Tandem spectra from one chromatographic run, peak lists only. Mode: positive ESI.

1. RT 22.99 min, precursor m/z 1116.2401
{"data": [[355.099,510],[892.090,912],[905.195,558],[906.149,1495],[979.115,636],[980.181,2659],[993.316,2068],[994.191,10000],[1009.125,1794],[1010.177,8315],[1029.151,407],[1068.183,4382],[1081.493,457],[1082.317,2588],[1083.588,556],[1084.310,1246],[1100.165,4089],[1101.089,423]]}

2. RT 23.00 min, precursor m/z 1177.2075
{"data": [[445.197,573],[745.289,1011],[847.477,634],[921.641,557],[967.309,1388],[1041.161,2817],[1046.410,534],[1054.043,726],[1055.547,1243],[1062.508,879],[1071.279,3591],[1120.167,2423],[1128.318,517],[1129.246,6924],[1132.742,807],[1133.987,703],[1142.520,521],[1143.414,5840],[1145.284,2793],[1160.565,1824],[1161.415,10000],[1162.373,916]]}

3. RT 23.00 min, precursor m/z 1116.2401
{"data": [[817.007,486],[891.068,546],[905.157,2338],[979.200,1866],[993.103,10000],[1008.034,780],[1009.207,6050],[1067.185,4189],[1081.216,1843],[1082.584,483],[1083.338,1208],[1098.170,959],[1099.276,3018]]}

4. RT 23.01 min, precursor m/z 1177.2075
{"data": [[295.183,791],[641.454,757],[684.032,725],[878.047,843],[952.235,641],[965.178,583],[974.356,917],[1003.731,607],[1039.302,667],[1040.212,5508],[1054.074,4670],[1056.717,840],[1070.204,5483],[1076.141,709],[1117.047,1438],[1119.791,1153],[1128.293,5728],[1131.137,579],[1142.083,7129],[1144.147,2893],[1159.135,2303],[1160.229,10000]]}

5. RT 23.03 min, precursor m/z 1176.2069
{"data": [[370.966,727],[609.073,592],[789.668,553],[831.224,872],[879.368,1085],[954.121,487],[957.979,900],[965.298,2375],[1000.472,748],[1015.865,687],[1039.209,4434],[1053.281,2559],[1069.311,3223],[1088.240,1748],[1116.108,551],[1116.783,495],[1127.204,5000],[1140.642,647],[1141.331,2365],[1142.254,847],[1143.317,1722],[1159.169,10000]]}

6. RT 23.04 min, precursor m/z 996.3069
{"data": [[250.943,648],[267.028,1433],[269.003,656],[281.133,1741],[285.031,1117],[299.064,714],[325.029,1298],[341.078,3362],[355.087,8862],[358.989,1027],[371.104,9634],[415.179,580],[429.121,5464],[445.128,10000],[503.155,1824],[519.164,2474],[593.166,449],[834.140,850],[907.188,836],[908.204,2333]]}

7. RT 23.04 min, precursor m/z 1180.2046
{"data": [[443.366,825],[589.236,1208],[616.327,783],[743.852,815],[821.577,1726],[889.933,1240],[903.901,2716],[925.628,754],[1036.864,2733],[1042.055,1244],[1043.076,1593],[1073.308,721],[1078.060,959],[1092.157,1974],[1120.125,2500],[1121.292,2658],[1131.367,1117],[1135.480,768],[1141.808,1703],[1145.374,2097],[1162.317,2877],[1163.232,10000]]}

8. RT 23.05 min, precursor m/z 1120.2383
{"data": [[357.119,525],[908.658,592],[909.410,1113],[982.394,883],[983.213,2450],[995.370,1559],[996.386,4751],[997.295,10000],[1011.257,2024],[1012.522,3237],[1013.269,6997],[1031.374,856],[1032.101,637],[1049.172,413],[1060.428,569],[1070.609,815],[1071.306,3889],[1075.815,522],[1085.452,3350],[1087.096,1466],[1102.478,2389],[1103.350,6519]]}

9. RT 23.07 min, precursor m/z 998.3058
{"data": [[267.115,1676],[281.113,1963],[285.039,1578],[341.070,2423],[342.178,2067],[343.130,1700],[355.098,8960],[356.189,6562],[357.079,3357],[359.178,1626],[371.255,10000],[372.174,7100],[373.145,6064],[429.215,5024],[430.083,3247],[431.100,3882],[445.135,8960],[446.135,5908],[447.195,5293],[519.329,2216],[520.311,1715],[521.334,1497]]}

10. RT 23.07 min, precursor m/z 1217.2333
{"data": [[408.311,2729],[618.241,905],[729.662,2078],[745.801,4890],[772.080,1290],[818.791,4390],[914.124,3208],[1008.967,2351],[1041.972,951],[1042.869,1406],[1055.305,4661],[1056.359,2637],[1088.448,2561],[1107.627,1039],[1127.321,795],[1130.250,2842],[1133.307,2244],[1174.282,3857],[1181.846,4304],[1199.926,10000]]}

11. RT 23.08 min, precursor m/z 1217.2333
{"data": [[453.279,2754],[556.329,4509],[671.730,4153],[731.025,4876],[739.930,3011],[822.721,2571],[843.476,3080],[880.857,7814],[897.876,4435],[924.954,5787],[943.709,6372],[1000.898,4560],[1028.883,3978],[1040.446,6325],[1085.009,3209],[1087.718,10000],[1128.133,7539],[1153.222,4472],[1156.831,8440],[1159.683,3241],[1173.650,4748],[1199.996,3937]]}

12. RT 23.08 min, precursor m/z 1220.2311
{"data": [[455.186,3848],[525.566,5015],[725.347,3580],[751.457,10000],[815.964,6729],[832.543,4037],[924.182,8660],[964.545,5925],[998.004,3833],[1001.807,3945],[1020.853,5019],[1058.121,2946],[1100.171,2862],[1128.202,2624],[1132.244,4989],[1155.463,6367],[1183.797,2715],[1192.892,5000],[1202.057,7399],[1204.112,6538],[1206.668,2778],[1208.231,3035]]}

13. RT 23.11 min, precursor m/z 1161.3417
{"data": [[268.946,649],[341.042,1840],[429.346,10000],[430.091,2070],[447.068,2789],[622.497,1140],[825.576,1332],[875.505,548],[997.077,672],[1044.429,1622],[1057.875,708],[1071.825,910],[1073.131,2640],[1074.023,2378],[1100.093,1431],[1111.775,2125],[1112.495,8352],[1113.608,935],[1128.132,794],[1143.196,3381],[1144.447,1493]]}

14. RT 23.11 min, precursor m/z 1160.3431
{"data": [[354.932,944],[359.182,1444],[429.088,1890],[519.257,2381],[577.281,1728],[627.279,2946],[657.429,920],[879.864,1112],[899.876,3474],[929.691,1451],[942.682,847],[953.121,948],[1072.225,10000],[1076.047,1803],[1083.820,937],[1085.114,1404],[1101.294,1552],[1111.339,2278],[1115.872,1110],[1117.504,983],[1130.586,1623],[1144.083,2197]]}

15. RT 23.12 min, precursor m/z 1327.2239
{"data": [[817.291,558],[1069.922,524],[1096.151,526],[1101.196,1932],[1115.163,1995],[1128.271,619],[1131.114,1809],[1189.073,5396],[1202.391,1373],[1203.258,2715],[1204.534,1194],[1205.241,2328],[1219.990,987],[1221.335,3772],[1267.063,905],[1276.188,834],[1277.245,10000],[1292.695,1561],[1293.376,6348],[1310.101,624],[1310.731,543],[1311.457,560]]}

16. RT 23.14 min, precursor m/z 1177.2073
{"data": [[371.041,7571],[549.219,6649],[597.556,1500],[637.289,10000],[684.186,4031],[805.130,3516],[832.977,3555],[843.312,8180],[903.083,2230],[964.604,3050],[1004.866,9151],[1071.487,2767],[1108.207,4563],[1129.376,9269],[1135.835,3256],[1158.521,2542],[1161.338,8494]]}

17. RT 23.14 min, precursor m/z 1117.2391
{"data": [[355.130,654],[445.133,422],[893.307,506],[907.265,1066],[980.387,497],[981.271,2389],[995.201,2607],[1011.305,817],[1068.319,703],[1069.312,4355],[1082.347,1035],[1083.360,10000],[1085.351,1313],[1101.237,3032]]}

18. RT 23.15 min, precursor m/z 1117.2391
{"data": [[355.116,846],[371.171,453],[429.370,405],[906.174,984],[979.186,533],[980.274,2462],[994.379,1519],[1010.322,917],[1067.532,595],[1068.334,4202],[1080.924,546],[1082.289,10000],[1083.788,574],[1084.409,1196],[1099.056,474],[1100.242,3206]]}

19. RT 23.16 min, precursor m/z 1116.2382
{"data": [[340.986,421],[355.057,914],[371.070,718],[429.196,694],[445.042,540],[891.151,773],[905.071,1312],[979.178,2869],[993.110,2303],[1009.120,1184],[1067.192,5752],[1080.266,1208],[1081.241,10000],[1082.587,576],[1083.269,1775],[1097.999,507],[1099.147,3418]]}

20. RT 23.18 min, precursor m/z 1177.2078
{"data": [[266.905,3459],[307.299,2656],[371.211,2402],[429.314,2610],[473.348,2438],[743.080,2670],[793.677,4822],[821.292,2732],[827.884,4548],[925.008,2612],[955.081,7257],[1019.616,2506],[1051.931,3141],[1059.110,2907],[1070.366,10000],[1089.131,5465],[1094.683,3156],[1122.578,2844],[1128.182,4743],[1142.393,2465],[1144.544,3855],[1169.187,5797]]}

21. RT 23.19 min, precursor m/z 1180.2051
{"data": [[367.114,4532],[427.262,2792],[551.310,3356],[789.447,6698],[854.123,3327],[862.717,2965],[952.180,2876],[967.540,3552],[1037.804,3782],[1043.394,3374],[1064.421,8158],[1075.394,3824],[1100.079,4384],[1106.251,3866],[1114.910,7267],[1117.898,4735],[1120.755,8950],[1122.042,5545],[1127.483,4933],[1162.181,10000],[1162.962,3205],[1170.674,3535]]}

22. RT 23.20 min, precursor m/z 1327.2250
{"data": [[955.231,720],[1100.058,702],[1113.288,690],[1114.145,1243],[1129.158,848],[1130.184,701],[1187.150,1171],[1188.287,4968],[1201.450,679],[1202.305,1937],[1203.084,825],[1204.298,3447],[1219.652,619],[1220.365,2231],[1239.212,570],[1262.345,522],[1267.060,535],[1275.380,2766],[1276.317,7793],[1291.112,1179],[1292.167,10000],[1309.171,1146]]}

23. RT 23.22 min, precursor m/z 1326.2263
{"data": [[953.272,493],[1060.491,802],[1099.167,1423],[1113.352,1619],[1115.374,844],[1127.743,928],[1129.431,550],[1186.686,1205],[1187.408,6201],[1201.299,532],[1203.249,2268],[1219.210,3364],[1230.557,642],[1240.283,587],[1274.728,5322],[1275.399,10000],[1276.649,567],[1280.453,787],[1289.738,574],[1290.664,2507],[1291.506,7104],[1308.056,2101]]}

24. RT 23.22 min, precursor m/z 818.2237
{"data": [[147.066,441],[149.045,2961],[167.055,506],[221.084,3862],[225.043,1683],[239.095,1495],[266.999,646],[281.051,3911],[285.009,2308],[299.061,3862],[326.965,459],[341.018,2133],[344.976,871],[355.069,10000],[359.028,2239],[400.984,1082],[415.036,2345],[418.995,449],[429.088,608]]}

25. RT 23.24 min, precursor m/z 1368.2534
{"data": [[469.266,1720],[567.623,1630],[625.882,1652],[646.632,1926],[877.837,2817],[1035.713,1772],[1173.735,1895],[1177.253,1703],[1179.147,1993],[1211.628,2319],[1212.999,2476],[1232.909,2014],[1239.652,2094],[1266.266,2122],[1278.231,1641],[1283.343,2471],[1297.042,1652],[1309.537,4229],[1311.969,4331],[1333.854,4121],[1350.852,10000],[1352.017,2834]]}

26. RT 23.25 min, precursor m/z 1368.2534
{"data": [[591.375,4110],[711.209,4259],[991.544,6651],[1012.723,4283],[1033.160,4574],[1053.974,4036],[1070.654,5812],[1088.338,4070],[1125.865,5098],[1151.051,4740],[1152.975,4743],[1176.344,3992],[1181.813,4032],[1185.911,6955],[1247.390,3951],[1266.188,5223],[1278.223,4733],[1308.237,10000],[1310.011,5778],[1326.221,3921],[1349.454,4144],[1350.403,5365]]}

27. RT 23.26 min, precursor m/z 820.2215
{"data": [[149.045,5088],[221.084,5332],[222.084,1427],[225.043,2444],[239.095,2317],[281.051,4756],[282.051,1692],[283.048,1820],[285.008,2448],[299.061,4072],[300.062,1456],[301.058,1952],[341.018,2245],[343.016,1364],[355.070,10000],[356.070,4954],[357.068,6392],[359.028,2150],[361.026,1366],[415.036,1866],[416.037,1232],[417.034,1871]]}

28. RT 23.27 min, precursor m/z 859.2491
{"data": [[105.143,2708],[123.041,2802],[139.846,2314],[159.951,2356],[355.657,2576],[454.092,2322],[710.493,2816],[781.560,10000],[825.719,2325]]}

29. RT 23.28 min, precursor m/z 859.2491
{"data": [[497.471,1512],[561.566,1704],[601.590,1444],[671.554,1407],[697.225,1543],[713.533,1960],[729.541,1694],[771.029,3323],[771.965,1775],[781.789,3104],[797.713,1519],[798.829,4637],[799.783,7984],[801.624,2293],[814.865,1672],[815.752,1476],[817.188,2588],[823.073,3617],[823.823,1582],[841.123,10000],[841.962,6149],[842.921,1481]]}

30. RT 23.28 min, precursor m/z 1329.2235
{"data": [[748.033,505],[863.017,471],[993.079,471],[1057.808,690],[1073.786,619],[1102.369,792],[1157.000,585],[1189.578,2998],[1190.283,3982],[1202.602,1177],[1205.158,1140],[1206.222,1223],[1222.239,1716],[1223.141,559],[1247.915,565],[1264.218,534],[1269.283,464],[1277.074,1943],[1278.224,10000],[1294.336,4053],[1297.798,554],[1311.465,905]]}

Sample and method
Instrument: LTQ Velos ETD
Study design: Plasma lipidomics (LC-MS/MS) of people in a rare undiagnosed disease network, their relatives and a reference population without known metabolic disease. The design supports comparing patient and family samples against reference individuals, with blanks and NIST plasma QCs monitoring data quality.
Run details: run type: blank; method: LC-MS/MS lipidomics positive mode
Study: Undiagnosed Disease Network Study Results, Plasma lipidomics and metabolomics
